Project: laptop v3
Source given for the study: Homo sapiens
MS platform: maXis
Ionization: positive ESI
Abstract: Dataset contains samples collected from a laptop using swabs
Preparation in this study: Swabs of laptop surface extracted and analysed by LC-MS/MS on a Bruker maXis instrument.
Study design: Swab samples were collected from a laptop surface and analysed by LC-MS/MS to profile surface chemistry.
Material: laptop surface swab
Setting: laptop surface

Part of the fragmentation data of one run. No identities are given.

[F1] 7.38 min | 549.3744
Product m/z, norm. int.
105.0684, 0.11
125.0534, 0.08
135.0455, 0.09
141.0758, 0.10
165.0673, 0.09
211.0826, 0.10
241.9943, 0.08
267.1307, 0.10
274.2300, 0.09
276.1697, 0.09
279.1984, 0.15
295.1634, 0.09
295.2010, 0.09
318.1955, 0.11
320.0925, 0.08
343.0460, 0.10
348.9234, 0.09
353.2564, 0.08
472.3588, 0.23
475.3022, 0.09
514.4939, 0.08
529.3751, 0.11
533.3783, 0.09
546.3508, 0.10
546.3937, 0.10
547.3650, 0.18
547.4050, 0.34
549.3760, 1.00

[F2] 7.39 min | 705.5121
Product m/z, norm. int.
135.0779, 0.01
175.1133, 0.01
200.0610, 0.01
221.0287, 0.01
237.1161, 0.01
263.0964, 0.01
273.1904, 0.01
292.1205, 0.01
304.1129, 0.01
307.1562, 0.01
348.1290, 0.01
362.2043, 0.01
363.2799, 0.01
366.1396, 0.01
403.2337, 0.01
405.2227, 0.01
416.2692, 0.01
431.2262, 0.01
483.3346, 0.01
549.3812, 0.01
581.4142, 0.01
671.4463, 0.01
691.4653, 0.01
702.4606, 0.01
703.4861, 0.03
703.5724, 0.01
703.8279, 0.01
705.5119, 1.00

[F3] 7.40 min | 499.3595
Product m/z, norm. int.
105.0684, 0.02
137.0612, 0.02
144.0890, 0.02
145.1039, 0.02
163.0831, 0.02
165.1618, 0.02
171.1076, 0.02
184.1259, 0.02
199.7742, 0.02
233.0914, 0.02
237.9866, 0.02
243.1000, 0.02
275.1140, 0.02
299.1604, 0.02
339.2825, 0.02
392.3805, 0.02
417.7758, 0.02
422.2588, 0.02
436.9977, 0.02
441.3501, 0.06
442.3623, 0.04
495.8424, 0.05
496.0739, 0.02
496.3441, 0.05
496.3823, 0.03
496.8426, 0.04
497.3458, 0.04
499.3601, 1.00

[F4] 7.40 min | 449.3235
Product m/z, norm. int.
109.0642, 0.06
117.0297, 0.07
121.1221, 0.07
125.0334, 0.07
139.0026, 0.06
142.0814, 0.06
143.0097, 0.06
151.0774, 0.06
160.9720, 0.06
173.1321, 0.06
180.1247, 0.07
181.0975, 0.07
187.1088, 0.07
195.1136, 0.08
195.1497, 0.06
203.1159, 0.07
209.1111, 0.06
216.0606, 0.06
273.1707, 0.07
283.2000, 0.06
301.2104, 0.06
345.3297, 0.07
349.2950, 0.06
369.1021, 0.06
389.0472, 0.08
425.4193, 0.06
447.3357, 0.06
449.3224, 1.00

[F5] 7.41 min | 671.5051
Product m/z, norm. int.
111.0795, 0.12
127.0763, 0.11
129.0780, 0.11
162.9993, 0.11
165.0928, 0.18
171.0995, 0.13
197.1298, 0.14
198.1166, 0.11
206.0341, 0.14
215.1059, 0.11
220.1338, 0.12
248.1299, 0.11
298.2531, 0.11
320.1537, 0.11
343.2376, 0.12
345.1840, 0.11
369.2205, 0.11
400.2225, 0.11
401.2418, 0.18
417.2292, 0.11
483.3613, 0.11
543.3785, 0.12
583.3914, 0.16
650.7294, 0.11
654.4631, 0.16
669.4468, 0.32
669.9533, 0.11
671.5023, 1.00

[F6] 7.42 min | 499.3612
Product m/z, norm. int.
130.9954, 0.07
135.1172, 0.09
145.0981, 0.07
147.1196, 0.07
149.0968, 0.09
159.1105, 0.11
162.1398, 0.09
163.1074, 0.08
184.1044, 0.07
187.1579, 0.07
199.0050, 0.09
200.1568, 0.07
201.0580, 0.07
203.1727, 0.07
217.1436, 0.12
347.1837, 0.09
353.1935, 0.08
430.3102, 0.07
433.2770, 0.07
441.3624, 0.14
460.4846, 0.09
473.2801, 0.08
495.8394, 0.17
496.8422, 0.11
497.2838, 0.07
497.3528, 0.17
497.3891, 0.11
499.3597, 1.00

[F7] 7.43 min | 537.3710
Product m/z, norm. int.
98.9811, 0.08
103.0521, 0.09
119.0867, 0.11
121.1029, 0.09
133.1022, 0.09
145.0574, 0.08
182.0542, 0.09
184.1044, 0.10
217.1319, 0.09
225.1155, 0.12
226.1295, 0.10
234.2649, 0.08
236.1710, 0.08
261.0909, 0.09
269.0877, 0.08
285.0906, 0.09
286.2120, 0.10
297.2753, 0.09
305.2446, 0.09
340.9207, 0.08
421.3319, 0.10
463.3434, 0.08
529.3128, 0.10
534.3858, 0.10
535.3685, 0.30
535.3890, 0.15
535.4020, 0.31
537.3721, 1.00

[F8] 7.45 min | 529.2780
Product m/z, norm. int.
91.0482, 0.06
107.0827, 0.07
121.1113, 0.07
125.1003, 0.06
142.9407, 0.32
216.0902, 0.06
217.0471, 0.06
217.0911, 0.06
227.1881, 0.06
230.1591, 0.08
291.1431, 0.06
317.2422, 0.06
355.8147, 0.06
356.9785, 0.06
361.2741, 0.12
374.2551, 0.06
409.3355, 0.09
419.7215, 0.06
425.3102, 0.13
426.2447, 0.07
449.3163, 0.13
461.2991, 0.08
494.0836, 0.07
518.3901, 0.06
524.2700, 0.06
526.3027, 0.07
527.3940, 0.47
529.2772, 1.00

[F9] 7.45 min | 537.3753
Product m/z, norm. int.
64.9631, 0.12
109.0706, 0.13
131.0797, 0.13
161.0959, 0.14
163.1117, 0.13
183.1211, 0.12
237.1408, 0.12
259.1398, 0.12
260.0287, 0.17
264.1526, 0.12
269.2381, 0.14
272.1893, 0.13
272.7867, 0.13
280.1733, 0.13
291.1734, 0.14
297.2790, 0.18
307.2215, 0.13
326.0262, 0.13
328.3102, 0.13
339.2818, 0.13
351.2345, 0.12
375.7415, 0.12
401.2668, 0.29
417.2482, 0.12
447.2255, 0.18
463.3571, 0.12
535.3730, 0.57
537.3758, 1.00

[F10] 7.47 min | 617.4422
Product m/z, norm. int.
107.0839, 0.22
109.1141, 0.26
191.1152, 0.22
205.8289, 0.22
211.0973, 0.23
217.1220, 0.22
221.1295, 0.25
234.1098, 0.23
235.0906, 0.24
262.7420, 0.25
271.1142, 0.24
291.1889, 0.30
294.1295, 0.24
317.1681, 0.46
317.2117, 0.26
318.1771, 0.24
362.2616, 0.22
366.2085, 0.23
403.2761, 0.23
417.2806, 0.22
461.3340, 0.22
502.2812, 0.24
555.4543, 0.22
575.4749, 0.23
614.4341, 0.24
614.5099, 0.22
615.4430, 1.00
615.5446, 0.22

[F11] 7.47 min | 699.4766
Product m/z, norm. int.
157.0986, 0.02
167.0740, 0.02
171.0997, 0.03
179.1069, 0.02
234.1616, 0.02
313.2720, 0.02
339.8790, 0.02
342.3654, 0.02
351.1878, 0.02
381.7709, 0.02
401.2327, 0.05
402.2256, 0.03
421.2710, 0.02
427.2360, 0.02
445.2412, 0.02
446.1788, 0.02
513.3745, 0.02
529.2831, 0.02
586.4364, 0.02
662.9309, 0.02
672.6379, 0.02
695.4642, 0.02
695.7526, 0.02
696.4687, 0.04
696.5491, 0.02
697.4681, 0.09
697.9424, 0.03
699.4774, 1.00

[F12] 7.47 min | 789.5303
Product m/z, norm. int.
98.9831, 0.05
187.0981, 0.05
221.1059, 0.05
228.2624, 0.06
266.2510, 0.06
277.2096, 0.06
289.1748, 0.05
333.1757, 0.08
353.2311, 0.06
369.2821, 0.06
421.2803, 0.06
437.2371, 0.08
437.2892, 0.08
438.2308, 0.07
503.3246, 0.05
537.2761, 0.05
549.3803, 0.06
554.8828, 0.05
572.3334, 0.08
643.4816, 0.06
719.5219, 0.05
743.4571, 0.07
785.5432, 0.34
786.0438, 0.62
786.5479, 0.22
787.0554, 0.20
787.5369, 0.13
789.5295, 1.00
